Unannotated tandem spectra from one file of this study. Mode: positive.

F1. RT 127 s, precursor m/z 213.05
high, 33-100%:
129.032 147.043 171.043 195.043
mid, 8-33%:
67.017 105.033 129.069 157.063 185.058 198.965 213.053
low, 0-8%:
103.053 104.884 162.148

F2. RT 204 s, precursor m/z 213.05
high, 33-100%:
129.032 147.043 171.043
mid, 8-33%:
67.017 105.033 129.069 157.064 185.058 195.043 198.972 213.053
low, 0-8%:
87.925 98.000 169.065

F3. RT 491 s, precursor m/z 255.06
high, 33-100%:
255.063
mid, 8-33%:
153.017 209.058 213.053
low, 0-8%:
129.032 136.014 147.043 171.043 178.025 179.032 187.074 199.074 227.069 231.063

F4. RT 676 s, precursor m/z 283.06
high, 33-100%:
229.048 255.063
mid, 8-33%:
244.035 283.058
low, 0-8%:
153.017 171.043 199.074 209.057 213.053 227.069 237.053 241.047 256.035 256.071

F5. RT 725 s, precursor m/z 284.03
high, 33-100%:
256.035
mid, 8-33%:
228.040 255.064 256.071
low, 0-8%:
118.108 131.108 138.977 153.945 160.804 190.198 198.981 249.928 261.889 274.931

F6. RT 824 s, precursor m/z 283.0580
high, 33-100%:
255.063 256.071
mid, 8-33%:
229.048
low, 0-8%:
153.017 213.053 227.069 237.053 244.035 283.058

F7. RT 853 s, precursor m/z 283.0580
high, 33-100%:
255.063 256.071
mid, 8-33%:
229.048
low, 0-8%:
153.017 171.043 213.053 227.069 237.053 244.035 283.058

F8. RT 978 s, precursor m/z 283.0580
high, 33-100%:
255.063 256.071
mid, 8-33%:
229.048
low, 0-8%:
153.017 213.053 237.053 244.035 283.058

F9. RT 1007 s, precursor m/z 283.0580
high, 33-100%:
255.063 256.071
mid, 8-33%:
229.048
low, 0-8%:
153.017 213.053 237.053 244.035 283.058

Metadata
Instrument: LTQ Orbitrap
Material: polyphenol standard compound
Extract: 75% methanol with 0.1% formic acid
Run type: standard
Study: MSn study of polyphenol standards
